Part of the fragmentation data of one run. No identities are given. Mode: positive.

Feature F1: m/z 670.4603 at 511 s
mz:89.0634 ab:23
mz:99.0836 ab:24
mz:115.0804 ab:30
mz:117.0955 ab:65
mz:132.1052 ab:52
mz:133.0897 ab:37
mz:175.1391 ab:57
mz:233.1727 ab:32
mz:255.1630 ab:27
mz:313.2149 ab:23
mz:355.0672 ab:36
mz:389.2205 ab:51
mz:390.2590 ab:24
mz:447.2645 ab:49
mz:505.3029 ab:40
mz:563.3401 ab:26
mz:593.4004 ab:26
mz:621.4250 ab:35
mz:641.4395 ab:100
mz:641.9504 ab:93
mz:642.4452 ab:39
mz:667.4775 ab:26
mz:668.7568 ab:23

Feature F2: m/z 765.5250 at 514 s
mz:87.0501 ab:17
mz:103.0431 ab:24
mz:108.0900 ab:39
mz:115.0806 ab:24
mz:117.0937 ab:100
mz:137.1121 ab:25
mz:157.1081 ab:21
mz:157.1270 ab:25
mz:175.1371 ab:47
mz:186.1302 ab:21
mz:206.1443 ab:13
mz:215.1436 ab:13
mz:233.1779 ab:24
mz:255.1613 ab:18
mz:313.2015 ab:14
mz:331.2104 ab:19
mz:389.2527 ab:21
mz:405.2045 ab:14
mz:447.2914 ab:19
mz:463.2554 ab:21
mz:505.3300 ab:20
mz:521.3002 ab:11
mz:563.3818 ab:20
mz:579.3452 ab:13
mz:637.3558 ab:16
mz:695.4155 ab:12
mz:753.4679 ab:22
mz:762.5039 ab:11
mz:763.5488 ab:32

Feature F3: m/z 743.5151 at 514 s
mz:87.0485 ab:36
mz:97.0716 ab:13
mz:99.0860 ab:28
mz:103.0434 ab:12
mz:108.0900 ab:69
mz:115.0776 ab:30
mz:117.0947 ab:100
mz:137.1086 ab:15
mz:157.1062 ab:24
mz:157.1264 ab:41
mz:166.1326 ab:29
mz:175.1359 ab:46
mz:186.1249 ab:40
mz:233.1795 ab:32
mz:291.2218 ab:15
mz:313.2000 ab:14
mz:361.1871 ab:16
mz:367.2718 ab:14
mz:389.2487 ab:21
mz:419.2210 ab:25
mz:447.2982 ab:16
mz:496.3401 ab:16
mz:505.3315 ab:18
mz:535.3103 ab:13
mz:593.3478 ab:22
mz:651.3849 ab:14
mz:652.3911 ab:17
mz:709.4346 ab:31
mz:714.4804 ab:13
mz:741.4378 ab:15
mz:741.7761 ab:12

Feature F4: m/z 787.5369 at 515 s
mz:87.0484 ab:34
mz:89.0658 ab:27
mz:103.0417 ab:29
mz:108.0925 ab:29
mz:115.0804 ab:52
mz:117.0947 ab:100
mz:131.0740 ab:26
mz:133.0894 ab:61
mz:137.1106 ab:24
mz:157.1078 ab:35
mz:157.1269 ab:69
mz:175.1373 ab:91
mz:177.1154 ab:28
mz:186.1270 ab:26
mz:233.1787 ab:67
mz:291.2234 ab:30
mz:331.2032 ab:18
mz:371.2472 ab:18
mz:389.2520 ab:44
mz:404.1623 ab:30
mz:447.2906 ab:56
mz:479.2822 ab:34
mz:505.3423 ab:20
mz:554.3709 ab:19
mz:653.4082 ab:29

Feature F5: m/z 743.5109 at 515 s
mz:87.0497 ab:17
mz:99.0852 ab:31
mz:101.0985 ab:12
mz:103.0431 ab:21
mz:108.0912 ab:39
mz:115.0800 ab:23
mz:116.0852 ab:11
mz:117.0953 ab:100
mz:137.1101 ab:22
mz:157.1256 ab:35
mz:175.1365 ab:50
mz:177.1166 ab:15
mz:186.1280 ab:15
mz:205.1096 ab:16
mz:215.1470 ab:15
mz:233.1788 ab:43
mz:331.2121 ab:21
mz:351.2302 ab:11
mz:361.1861 ab:25
mz:389.2574 ab:35
mz:419.2232 ab:22
mz:420.2260 ab:14
mz:447.2974 ab:25
mz:448.2988 ab:10
mz:477.2724 ab:15
mz:496.3428 ab:12
mz:505.3387 ab:22
mz:535.3060 ab:17
mz:563.3847 ab:17
mz:593.3585 ab:16
mz:594.3543 ab:11
mz:651.3977 ab:18
mz:709.4378 ab:13
mz:737.5010 ab:12
mz:740.4875 ab:11

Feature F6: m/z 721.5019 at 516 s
mz:79.0709 ab:16
mz:87.0500 ab:59
mz:99.0841 ab:33
mz:103.0429 ab:19
mz:108.0900 ab:84
mz:115.0809 ab:50
mz:117.0962 ab:100
mz:137.1093 ab:34
mz:157.1257 ab:42
mz:175.1352 ab:65
mz:186.1297 ab:21
mz:233.1782 ab:56
mz:291.2231 ab:15
mz:371.2448 ab:15
mz:389.2488 ab:23
mz:433.2458 ab:21
mz:447.2919 ab:19
mz:491.2837 ab:16
mz:549.3231 ab:24
mz:664.1048 ab:13
mz:692.4710 ab:21
mz:692.9728 ab:15
mz:718.1225 ab:13
mz:718.4622 ab:18
mz:718.7878 ab:18
mz:719.4493 ab:15
mz:719.5295 ab:33

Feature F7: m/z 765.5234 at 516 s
mz:87.0488 ab:32
mz:99.0831 ab:42
mz:115.0802 ab:36
mz:117.0955 ab:87
mz:131.0733 ab:30
mz:132.1038 ab:22
mz:157.1079 ab:58
mz:175.1372 ab:100
mz:233.1830 ab:23
mz:354.0766 ab:23
mz:371.2447 ab:35
mz:389.2476 ab:40
mz:447.2977 ab:25
mz:637.3794 ab:22
mz:667.4255 ab:27
mz:728.4995 ab:37
mz:729.0082 ab:25
mz:737.5105 ab:34
mz:763.5102 ab:48

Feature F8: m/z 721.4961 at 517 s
mz:87.0481 ab:28
mz:99.0854 ab:26
mz:103.0420 ab:29
mz:108.0911 ab:22
mz:115.0787 ab:25
mz:117.0953 ab:100
mz:118.0975 ab:12
mz:131.0744 ab:11
mz:157.1083 ab:23
mz:157.1251 ab:52
mz:175.1375 ab:78
mz:179.1038 ab:11
mz:186.1273 ab:21
mz:233.1797 ab:26
mz:313.2024 ab:16
mz:317.1579 ab:11
mz:375.2027 ab:24
mz:389.2527 ab:30
mz:433.2317 ab:14
mz:491.2900 ab:17
mz:549.3235 ab:20
mz:609.3838 ab:12
mz:664.1027 ab:14
mz:665.4039 ab:21
mz:692.4647 ab:19
mz:692.9733 ab:22
mz:718.4661 ab:29
mz:719.1577 ab:13
mz:719.5178 ab:34

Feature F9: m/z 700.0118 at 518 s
mz:87.0493 ab:100
mz:99.0847 ab:55
mz:108.0902 ab:51
mz:115.0791 ab:66
mz:117.0969 ab:54
mz:133.0888 ab:54
mz:137.1120 ab:71
mz:157.1269 ab:42
mz:158.1285 ab:29
mz:175.1375 ab:98
mz:233.1768 ab:53
mz:306.2818 ab:49
mz:367.2752 ab:25
mz:389.2532 ab:27
mz:639.4265 ab:42
mz:639.7577 ab:39
mz:644.4389 ab:26
mz:697.0800 ab:45
mz:697.4164 ab:37

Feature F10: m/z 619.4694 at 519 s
mz:79.0697 ab:17
mz:87.0496 ab:23
mz:99.0844 ab:10
mz:108.0912 ab:19
mz:115.0784 ab:14
mz:117.0949 ab:22
mz:118.1002 ab:6
mz:133.0883 ab:9
mz:157.1254 ab:26
mz:175.1357 ab:23
mz:200.0314 ab:6
mz:233.1776 ab:18
mz:290.9329 ab:13
mz:291.2231 ab:8
mz:313.2052 ab:6
mz:349.9680 ab:8
mz:389.2533 ab:9
mz:393.9751 ab:13
mz:413.9749 ab:14
mz:415.9681 ab:10
mz:455.9893 ab:17
mz:475.9912 ab:19
mz:477.9848 ab:30
mz:484.2623 ab:9
mz:505.3359 ab:11
mz:525.2888 ab:9
mz:539.3059 ab:8
mz:540.0058 ab:100
mz:541.0087 ab:11
mz:542.3408 ab:7
mz:558.0206 ab:29
mz:559.0213 ab:9
mz:583.3239 ab:6
mz:617.3948 ab:12
mz:617.4281 ab:16

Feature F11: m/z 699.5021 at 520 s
mz:87.0478 ab:40
mz:99.0829 ab:77
mz:108.0892 ab:39
mz:115.0784 ab:58
mz:117.0941 ab:100
mz:131.0730 ab:29
mz:133.0905 ab:71
mz:157.1256 ab:33
mz:166.1324 ab:40
mz:175.1365 ab:95
mz:233.1767 ab:43
mz:306.2812 ab:41
mz:389.2173 ab:49
mz:389.2563 ab:48
mz:447.2744 ab:42
mz:487.3218 ab:29
mz:505.2951 ab:31
mz:564.3515 ab:32
mz:639.4243 ab:39
mz:639.7638 ab:40
mz:670.4561 ab:92
mz:670.9593 ab:44
mz:697.0790 ab:44
mz:697.4182 ab:59

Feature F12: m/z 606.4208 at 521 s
mz:108.0889 ab:34
mz:115.0788 ab:75
mz:117.0976 ab:100
mz:131.0737 ab:48
mz:131.0901 ab:41
mz:133.0896 ab:38
mz:175.1348 ab:66
mz:233.1731 ab:36
mz:313.1981 ab:40
mz:371.2467 ab:36
mz:389.2474 ab:36
mz:447.2964 ab:62
mz:505.3391 ab:69
mz:539.3093 ab:37
mz:563.3760 ab:37
mz:603.3854 ab:35
mz:603.4335 ab:51
mz:603.7054 ab:34
mz:604.3844 ab:43
mz:604.7053 ab:38

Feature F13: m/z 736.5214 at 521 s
mz:87.0470 ab:29
mz:99.0844 ab:40
mz:108.0910 ab:39
mz:115.0802 ab:28
mz:117.0950 ab:100
mz:131.0730 ab:29
mz:157.1087 ab:40
mz:175.1367 ab:84
mz:186.1271 ab:23
mz:233.1766 ab:43
mz:313.2016 ab:45
mz:342.2225 ab:24
mz:351.2311 ab:29
mz:371.2454 ab:35
mz:380.2439 ab:35
mz:389.2597 ab:44
mz:390.2514 ab:23
mz:409.2704 ab:52
mz:409.7644 ab:24
mz:438.2882 ab:58
mz:438.7953 ab:25
mz:439.3088 ab:24
mz:447.2889 ab:50
mz:466.3141 ab:24
mz:467.3084 ab:74
mz:467.8160 ab:37
mz:487.3208 ab:27
mz:496.3312 ab:64
mz:496.8375 ab:38
mz:505.3397 ab:42
mz:525.3495 ab:45
mz:554.3669 ab:25
mz:563.3782 ab:46
mz:621.4193 ab:27
mz:699.4661 ab:64
mz:733.4652 ab:39

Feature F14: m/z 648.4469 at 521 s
mz:117.0937 ab:8
mz:175.1356 ab:16
mz:261.1392 ab:9
mz:313.2013 ab:10
mz:331.2126 ab:9
mz:347.2035 ab:8
mz:389.2555 ab:8
mz:563.3848 ab:11
mz:586.3423 ab:7
mz:612.4143 ab:41
mz:612.9188 ab:20
mz:613.4190 ab:14
mz:644.7211 ab:9
mz:645.0207 ab:8
mz:645.0792 ab:100
mz:645.4138 ab:65
mz:645.7428 ab:22
mz:646.0871 ab:11
mz:646.4153 ab:9

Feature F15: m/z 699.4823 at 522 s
mz:99.0846 ab:28
mz:115.0794 ab:29
mz:117.0591 ab:24
mz:117.0962 ab:79
mz:144.0800 ab:21
mz:157.1079 ab:32
mz:157.1277 ab:65
mz:175.1357 ab:62
mz:233.1792 ab:43
mz:306.2876 ab:29
mz:331.1998 ab:29
mz:389.2202 ab:41
mz:389.2545 ab:52
mz:419.2642 ab:31
mz:447.2622 ab:43
mz:505.3006 ab:41
mz:505.3325 ab:60
mz:506.3068 ab:24
mz:563.3401 ab:22
mz:621.3849 ab:32
mz:621.4274 ab:30
mz:639.7614 ab:29
mz:640.1008 ab:29
mz:644.0940 ab:28
mz:661.4674 ab:23
mz:670.4547 ab:100
mz:670.9562 ab:51
mz:671.4656 ab:31
mz:697.0936 ab:36
mz:697.4130 ab:36

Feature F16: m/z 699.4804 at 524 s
mz:99.0823 ab:47
mz:117.0955 ab:77
mz:157.1256 ab:52
mz:175.1342 ab:94
mz:331.1776 ab:36
mz:389.2589 ab:44
mz:447.2543 ab:66
mz:447.2895 ab:68
mz:505.3269 ab:38
mz:621.3962 ab:57
mz:639.4261 ab:100
mz:639.7650 ab:38
mz:640.4262 ab:37
mz:644.1003 ab:71
mz:651.4297 ab:49
mz:669.7717 ab:50
mz:670.4603 ab:55
mz:670.9687 ab:73
mz:696.2277 ab:38
mz:696.4358 ab:40
mz:697.0974 ab:77
mz:697.4249 ab:96
mz:697.7587 ab:82

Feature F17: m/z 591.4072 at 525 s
mz:87.0493 ab:70
mz:115.0823 ab:79
mz:117.0937 ab:56
mz:175.1346 ab:76
mz:331.2173 ab:71
mz:389.2550 ab:100
mz:447.2960 ab:79
mz:563.3761 ab:56
mz:588.3834 ab:53
mz:589.3881 ab:53
mz:589.6870 ab:72

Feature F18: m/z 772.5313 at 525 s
mz:79.0716 ab:14
mz:81.0373 ab:13
mz:87.0495 ab:37
mz:99.0854 ab:38
mz:103.0425 ab:18
mz:108.0899 ab:38
mz:115.0797 ab:34
mz:117.0946 ab:100
mz:118.0933 ab:12
mz:137.1105 ab:25
mz:157.1076 ab:26
mz:157.1262 ab:63
mz:166.1331 ab:20
mz:175.1357 ab:52
mz:186.1273 ab:21
mz:205.1092 ab:21
mz:233.1802 ab:43
mz:273.1876 ab:16
mz:291.2211 ab:21
mz:419.2249 ab:16
mz:447.2965 ab:37
mz:477.2632 ab:15
mz:503.3223 ab:12
mz:505.3388 ab:13
mz:535.3129 ab:16
mz:593.3491 ab:15
mz:651.3920 ab:29
mz:709.4448 ab:24
mz:710.4366 ab:13
mz:713.4692 ab:12
mz:743.4874 ab:14
mz:767.4613 ab:24
mz:769.4708 ab:12
mz:769.5149 ab:15

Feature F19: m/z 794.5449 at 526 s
mz:87.0496 ab:33
mz:99.0856 ab:37
mz:103.0426 ab:29
mz:108.0903 ab:41
mz:115.0807 ab:30
mz:117.0955 ab:100
mz:118.0983 ab:18
mz:133.0910 ab:26
mz:137.1130 ab:43
mz:157.1245 ab:41
mz:166.1253 ab:16
mz:175.1371 ab:63
mz:177.1192 ab:26
mz:186.1286 ab:41
mz:215.1499 ab:15
mz:233.1755 ab:65
mz:291.2228 ab:23
mz:313.1994 ab:15
mz:347.1699 ab:14
mz:371.2404 ab:19
mz:389.2590 ab:24
mz:405.2080 ab:22
mz:447.2906 ab:42
mz:487.3181 ab:14
mz:505.3331 ab:31
mz:563.3785 ab:19
mz:579.3268 ab:22
mz:621.4147 ab:15
mz:638.3854 ab:16
mz:651.4009 ab:14
mz:695.4175 ab:30
mz:753.4593 ab:19
mz:791.5152 ab:27
mz:792.0371 ab:14
mz:792.1754 ab:14
mz:792.5400 ab:25

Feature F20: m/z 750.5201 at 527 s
mz:87.0497 ab:9
mz:99.0851 ab:14
mz:103.0433 ab:10
mz:108.0915 ab:21
mz:115.0798 ab:11
mz:117.0943 ab:30
mz:137.1117 ab:5
mz:157.1268 ab:18
mz:166.1300 ab:11
mz:175.1375 ab:31
mz:177.1113 ab:4
mz:186.1259 ab:5
mz:233.1792 ab:16
mz:255.1576 ab:4
mz:291.2184 ab:7
mz:313.2047 ab:6
mz:433.2404 ab:8
mz:447.3029 ab:6
mz:467.3052 ab:4
mz:491.2781 ab:5
mz:505.3456 ab:7
mz:549.3132 ab:5
mz:607.3718 ab:7
mz:621.4114 ab:5
mz:665.4145 ab:6
mz:680.4526 ab:4
mz:688.4493 ab:8
mz:721.4907 ab:6
mz:723.4549 ab:10
mz:747.4183 ab:6
mz:747.4843 ab:88
mz:747.8189 ab:100
mz:748.0208 ab:4
mz:748.1562 ab:83
mz:748.4926 ab:40
mz:748.8251 ab:18

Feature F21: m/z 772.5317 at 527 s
mz:87.0503 ab:37
mz:99.0836 ab:50
mz:103.0439 ab:27
mz:108.0892 ab:70
mz:115.0780 ab:54
mz:117.0950 ab:97
mz:137.1106 ab:55
mz:157.1233 ab:52
mz:159.1395 ab:32
mz:175.1351 ab:100
mz:186.1264 ab:20
mz:205.1135 ab:32
mz:233.1795 ab:39
mz:234.1792 ab:20
mz:273.1924 ab:24
mz:313.2068 ab:20
mz:389.2538 ab:43
mz:477.2684 ab:27
mz:487.3278 ab:28
mz:591.3392 ab:20
mz:593.3483 ab:20
mz:621.4102 ab:24
mz:651.4007 ab:21
mz:709.4240 ab:35
mz:743.9977 ab:20
mz:747.4788 ab:20
mz:747.8273 ab:29
mz:767.4628 ab:28

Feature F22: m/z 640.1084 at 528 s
mz:81.0728 ab:33
mz:87.0485 ab:30
mz:117.0964 ab:100
mz:133.0863 ab:40
mz:144.0798 ab:35
mz:157.1273 ab:68
mz:175.1357 ab:45
mz:313.2040 ab:33
mz:405.2603 ab:35
mz:447.2945 ab:61
mz:463.2867 ab:54
mz:503.3226 ab:40
mz:580.7191 ab:40
mz:583.3325 ab:32
mz:611.3168 ab:33
mz:612.9101 ab:33
mz:625.4150 ab:32
mz:637.3972 ab:94
mz:637.7293 ab:80
mz:638.4039 ab:37

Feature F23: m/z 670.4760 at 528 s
mz:81.0361 ab:26
mz:108.0903 ab:24
mz:115.0787 ab:24
mz:117.0947 ab:100
mz:131.0704 ab:23
mz:157.1265 ab:59
mz:175.1371 ab:89
mz:186.1276 ab:24
mz:233.1798 ab:51
mz:299.0613 ab:35
mz:313.2030 ab:29
mz:331.2137 ab:23
mz:353.2098 ab:22
mz:389.2533 ab:41
mz:438.3015 ab:21
mz:447.2922 ab:49
mz:505.3372 ab:54
mz:610.0753 ab:42
mz:610.4058 ab:86
mz:610.7556 ab:34
mz:615.0864 ab:21
mz:621.4210 ab:29
mz:667.4258 ab:26
mz:667.7286 ab:53
mz:668.0684 ab:64
mz:668.4074 ab:35
mz:668.7584 ab:87
mz:668.9309 ab:32

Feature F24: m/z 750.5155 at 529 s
mz:87.0499 ab:10
mz:99.0838 ab:7
mz:101.1063 ab:6
mz:103.0441 ab:7
mz:108.0904 ab:16
mz:115.0822 ab:6
mz:117.0951 ab:35
mz:137.1128 ab:7
mz:157.1250 ab:17
mz:175.1366 ab:22
mz:215.1493 ab:6
mz:233.1770 ab:11
mz:291.2207 ab:6
mz:331.2175 ab:7
mz:371.2445 ab:7
mz:373.2436 ab:6
mz:375.1962 ab:15
mz:389.2563 ab:11
mz:390.2561 ab:7
mz:433.2407 ab:10
mz:447.2902 ab:12
mz:460.3046 ab:7
mz:505.3379 ab:8
mz:549.3221 ab:6
mz:607.3865 ab:8
mz:665.4031 ab:8
mz:688.1356 ab:8
mz:688.4497 ab:8
mz:688.7936 ab:6
mz:721.4947 ab:8
mz:723.4447 ab:7
mz:747.4821 ab:100
mz:747.8210 ab:90
mz:748.1570 ab:69
mz:748.4901 ab:43
mz:748.8249 ab:17

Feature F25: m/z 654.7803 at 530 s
mz:87.0463 ab:26
mz:99.0850 ab:36
mz:108.0898 ab:25
mz:115.0801 ab:33
mz:117.0951 ab:100
mz:133.0907 ab:53
mz:157.1091 ab:25
mz:157.1281 ab:41
mz:175.1369 ab:62
mz:177.1157 ab:25
mz:233.1774 ab:34
mz:387.2398 ab:22
mz:389.2519 ab:50
mz:447.2956 ab:61
mz:448.2951 ab:29
mz:503.3207 ab:26
mz:505.3354 ab:43
mz:506.3134 ab:27
mz:561.3613 ab:34
mz:563.3755 ab:30
mz:593.3809 ab:27
mz:600.4005 ab:24
mz:621.4188 ab:27
mz:641.3752 ab:25
mz:652.4095 ab:23

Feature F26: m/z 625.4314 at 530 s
mz:117.0947 ab:5
mz:477.9911 ab:6
mz:540.0068 ab:12
mz:541.0145 ab:4
mz:622.0295 ab:100
mz:623.0328 ab:23

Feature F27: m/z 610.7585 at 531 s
mz:81.0368 ab:27
mz:87.0487 ab:40
mz:99.0844 ab:32
mz:115.0804 ab:35
mz:117.0961 ab:100
mz:133.0902 ab:41
mz:157.1249 ab:50
mz:175.1346 ab:57
mz:177.1172 ab:30
mz:233.1786 ab:41
mz:313.2032 ab:29
mz:377.2171 ab:24
mz:389.2195 ab:27
mz:389.2530 ab:42
mz:407.1902 ab:41
mz:421.2428 ab:22
mz:447.2906 ab:45
mz:505.2955 ab:33
mz:553.3179 ab:58
mz:563.8551 ab:25
mz:592.8699 ab:23
mz:608.0487 ab:62
mz:608.3949 ab:22
mz:609.0449 ab:44

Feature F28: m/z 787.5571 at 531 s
mz:87.0450 ab:19
mz:99.0851 ab:23
mz:108.0917 ab:36
mz:115.0802 ab:37
mz:117.0949 ab:100
mz:133.0898 ab:21
mz:137.1112 ab:15
mz:147.1037 ab:14
mz:157.1259 ab:37
mz:158.0941 ab:20
mz:166.1327 ab:16
mz:175.1367 ab:58
mz:186.1269 ab:18
mz:215.1480 ab:21
mz:233.1770 ab:45
mz:234.1803 ab:14
mz:366.2341 ab:17
mz:395.2594 ab:16
mz:424.2859 ab:21
mz:447.2997 ab:20
mz:449.2824 ab:15
mz:453.3043 ab:29
mz:489.3196 ab:16
mz:507.3188 ab:16
mz:511.3409 ab:17
mz:511.8299 ab:23
mz:540.3668 ab:19
mz:563.3800 ab:18
mz:569.3801 ab:17
mz:627.4099 ab:25
mz:681.4398 ab:14
mz:732.8105 ab:16
mz:733.1351 ab:14
mz:753.4729 ab:15
mz:784.5024 ab:18
mz:785.5142 ab:17

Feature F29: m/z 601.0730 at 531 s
mz:89.0650 ab:36
mz:99.0831 ab:50
mz:117.0954 ab:100
mz:157.1261 ab:58
mz:175.1360 ab:93
mz:177.1142 ab:39
mz:313.1968 ab:34
mz:371.2437 ab:36
mz:389.2534 ab:69
mz:447.2951 ab:95
mz:454.2605 ab:32
mz:563.3785 ab:34
mz:581.3638 ab:33

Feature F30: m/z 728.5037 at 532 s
mz:87.0484 ab:26
mz:89.0656 ab:18
mz:99.0848 ab:34
mz:108.0919 ab:40
mz:115.0796 ab:42
mz:117.0593 ab:12
mz:117.0957 ab:100
mz:132.1036 ab:13
mz:137.1095 ab:25
mz:157.1105 ab:20
mz:157.1256 ab:26
mz:166.1316 ab:30
mz:175.1356 ab:78
mz:186.1264 ab:20
mz:215.1490 ab:17
mz:233.1775 ab:57
mz:273.2100 ab:12
mz:313.1985 ab:20
mz:331.2131 ab:13
mz:371.2181 ab:13
mz:389.2518 ab:38
mz:419.2626 ab:12
mz:447.2907 ab:43
mz:477.3031 ab:14
mz:487.3332 ab:20
mz:505.3346 ab:27
mz:563.3378 ab:17
mz:563.3734 ab:15
mz:621.4200 ab:37
mz:673.7750 ab:13
mz:679.4386 ab:29
mz:699.4790 ab:39
mz:699.9816 ab:21
mz:700.4878 ab:14
mz:703.4684 ab:14
mz:703.7946 ab:22

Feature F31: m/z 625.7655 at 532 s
mz:87.0481 ab:6
mz:103.0459 ab:4
mz:115.0792 ab:5
mz:117.0936 ab:10
mz:157.1103 ab:4
mz:175.1367 ab:7
mz:177.1095 ab:4
mz:313.2099 ab:6
mz:331.2110 ab:6
mz:389.2550 ab:11
mz:447.2983 ab:8
mz:475.9995 ab:7
mz:505.3376 ab:9
mz:540.0126 ab:15
mz:541.0060 ab:8
mz:558.0173 ab:7
mz:597.3569 ab:4
mz:611.3644 ab:5
mz:621.9401 ab:4
mz:622.0302 ab:87
mz:623.0341 ab:100
mz:623.4197 ab:10
mz:624.0378 ab:19

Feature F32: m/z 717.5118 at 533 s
mz:87.0495 ab:42
mz:99.0860 ab:52
mz:101.1006 ab:17
mz:108.0899 ab:22
mz:115.0785 ab:38
mz:117.0589 ab:100
mz:117.0951 ab:63
mz:133.0915 ab:29
mz:157.1276 ab:36
mz:158.1304 ab:33
mz:175.1351 ab:61
mz:177.1147 ab:34
mz:233.1440 ab:22
mz:233.1796 ab:31
mz:313.1956 ab:21
mz:331.2185 ab:20
mz:371.2403 ab:31
mz:387.2029 ab:19
mz:389.2153 ab:43
mz:389.2528 ab:48
mz:447.2612 ab:55
mz:505.2982 ab:72
mz:506.3086 ab:30
mz:563.3484 ab:64
mz:621.3836 ab:45
mz:622.3860 ab:31
mz:658.7693 ab:18
mz:664.1003 ab:24
mz:664.4282 ab:19
mz:679.4241 ab:58
mz:680.4310 ab:38
mz:714.4797 ab:38
mz:714.9814 ab:43
mz:715.4623 ab:18

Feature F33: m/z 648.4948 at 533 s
mz:87.0492 ab:49
mz:89.0655 ab:36
mz:99.0837 ab:76
mz:108.0913 ab:87
mz:115.0798 ab:70
mz:117.0964 ab:100
mz:157.1250 ab:45
mz:175.1385 ab:92
mz:233.1775 ab:45
mz:319.1800 ab:38
mz:447.2918 ab:33
mz:477.3014 ab:50
mz:505.3210 ab:33
mz:625.7302 ab:69
mz:626.0771 ab:33
mz:637.4062 ab:37
mz:645.0828 ab:60
mz:645.4137 ab:80
mz:645.4817 ab:38
mz:645.7615 ab:41

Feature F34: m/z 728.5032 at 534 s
mz:81.0359 ab:21
mz:89.0671 ab:14
mz:99.0851 ab:35
mz:108.0894 ab:41
mz:115.0814 ab:20
mz:117.0603 ab:14
mz:117.0954 ab:100
mz:137.1111 ab:32
mz:157.1069 ab:23
mz:157.1276 ab:48
mz:166.1311 ab:24
mz:175.1365 ab:69
mz:186.1291 ab:35
mz:233.1791 ab:36
mz:313.1998 ab:16
mz:331.2099 ab:19
mz:361.2249 ab:13
mz:371.2425 ab:21
mz:389.2510 ab:53
mz:447.2925 ab:36
mz:505.3369 ab:29
mz:535.3578 ab:12
mz:563.3781 ab:34
mz:564.3787 ab:15
mz:621.3754 ab:14
mz:621.4207 ab:17
mz:674.4407 ab:23
mz:679.4540 ab:28
mz:680.4677 ab:17
mz:699.4720 ab:22
mz:699.9838 ab:15
mz:700.4700 ab:12
mz:703.4560 ab:18
mz:703.8049 ab:19
mz:704.1381 ab:16
mz:709.4686 ab:13

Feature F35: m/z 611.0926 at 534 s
mz:87.0438 ab:12
mz:115.0817 ab:28
mz:117.0950 ab:33
mz:175.1363 ab:14
mz:177.1140 ab:15
mz:313.2055 ab:15
mz:331.2030 ab:10
mz:342.2191 ab:10
mz:389.2173 ab:10
mz:389.2544 ab:24
mz:437.2399 ab:22
mz:440.7723 ab:13
mz:447.2928 ab:24
mz:448.3001 ab:13
mz:469.2835 ab:14
mz:505.3065 ab:10
mz:505.3450 ab:14
mz:563.3871 ab:11
mz:564.3867 ab:11
mz:609.0352 ab:23
mz:609.3444 ab:100

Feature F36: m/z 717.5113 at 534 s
mz:81.0738 ab:20
mz:87.0490 ab:42
mz:99.0855 ab:30
mz:115.0785 ab:38
mz:117.0598 ab:86
mz:117.0958 ab:100
mz:133.0950 ab:17
mz:157.1258 ab:47
mz:175.1010 ab:28
mz:175.1385 ab:65
mz:177.1180 ab:28
mz:186.1143 ab:25
mz:215.1285 ab:18
mz:233.1419 ab:19
mz:233.1752 ab:26
mz:313.2051 ab:18
mz:389.2199 ab:93
mz:389.2553 ab:31
mz:447.2559 ab:65
mz:505.3000 ab:40
mz:505.3291 ab:36
mz:563.3441 ab:54
mz:564.3489 ab:24
mz:621.3798 ab:48
mz:623.4019 ab:18
mz:658.7733 ab:19
mz:659.4274 ab:21
mz:661.4487 ab:17
mz:664.0872 ab:18
mz:679.4227 ab:89
mz:709.4377 ab:17
mz:714.4846 ab:35
mz:714.9830 ab:29
mz:715.4637 ab:35

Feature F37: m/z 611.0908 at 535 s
mz:117.0951 ab:19
mz:118.0995 ab:15
mz:157.1258 ab:26
mz:166.0904 ab:18
mz:175.1364 ab:41
mz:331.2066 ab:14
mz:389.2525 ab:33
mz:440.2608 ab:13
mz:447.2885 ab:24
mz:469.2935 ab:13
mz:505.3346 ab:17
mz:509.2917 ab:14
mz:527.3248 ab:21
mz:563.3875 ab:20
mz:567.3295 ab:19
mz:609.0281 ab:29
mz:609.3463 ab:100

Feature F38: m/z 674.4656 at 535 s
mz:87.0489 ab:19
mz:89.0645 ab:11
mz:99.0871 ab:7
mz:115.0789 ab:6
mz:117.0948 ab:14
mz:133.0888 ab:15
mz:144.0823 ab:10
mz:157.1288 ab:8
mz:175.1370 ab:13
mz:177.1144 ab:16
mz:233.1792 ab:9
mz:319.1719 ab:6
mz:349.1825 ab:10
mz:403.2494 ab:8
mz:405.2471 ab:6
mz:407.2395 ab:6
mz:425.2681 ab:7
mz:435.2558 ab:8
mz:510.2965 ab:8
mz:551.3463 ab:6
mz:579.3701 ab:7
mz:611.3657 ab:7
mz:614.7456 ab:14
mz:615.0724 ab:13
mz:615.4127 ab:8
mz:619.4258 ab:8
mz:619.7377 ab:12
mz:641.4357 ab:12
mz:667.4283 ab:8
mz:670.9593 ab:100
mz:671.4622 ab:45
mz:671.7606 ab:8
mz:671.9569 ab:25
mz:672.0872 ab:7
mz:672.4203 ab:17
mz:672.7370 ab:16

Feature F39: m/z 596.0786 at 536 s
mz:81.0365 ab:35
mz:87.0489 ab:42
mz:89.0622 ab:44
mz:115.0802 ab:76
mz:117.0952 ab:70
mz:133.0885 ab:33
mz:175.1390 ab:57
mz:233.1737 ab:28
mz:313.2096 ab:24
mz:331.2115 ab:62
mz:349.1843 ab:29
mz:371.2440 ab:46
mz:389.2520 ab:100
mz:391.2361 ab:26
mz:393.2111 ab:37
mz:403.2258 ab:25
mz:445.2736 ab:31
mz:447.2951 ab:78
mz:448.2891 ab:30
mz:462.2617 ab:34
mz:476.2936 ab:27
mz:505.3249 ab:53
mz:563.3698 ab:34
mz:567.3341 ab:43
mz:581.3518 ab:30
mz:592.6243 ab:37
mz:593.3705 ab:27
mz:594.0551 ab:27

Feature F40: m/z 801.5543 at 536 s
mz:87.0491 ab:17
mz:99.0839 ab:21
mz:103.0430 ab:21
mz:108.0906 ab:55
mz:115.0805 ab:43
mz:117.0955 ab:82
mz:137.1106 ab:27
mz:157.1091 ab:25
mz:157.1271 ab:47
mz:163.0975 ab:15
mz:175.1367 ab:100
mz:186.1299 ab:18
mz:205.1083 ab:17
mz:233.1783 ab:43
mz:255.1617 ab:15
mz:291.2150 ab:21
mz:313.2027 ab:19
mz:361.1876 ab:33
mz:361.2230 ab:15
mz:389.2552 ab:25
mz:409.2742 ab:19
mz:417.2706 ab:20
mz:419.2280 ab:24
mz:446.2804 ab:16
mz:447.2909 ab:18
mz:477.2659 ab:20
mz:505.3281 ab:21
mz:535.3040 ab:23
mz:563.3685 ab:20
mz:593.3493 ab:27
mz:621.4236 ab:19
mz:651.3891 ab:27
mz:709.4578 ab:16
mz:767.4843 ab:18
mz:781.8556 ab:14
mz:799.5063 ab:18

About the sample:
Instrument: impact
Method: LC-MS C18 positive ESI, maXis Impact
Run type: pooled QC
Keywords: Chagas, fecal, Trypanosoma cruzi
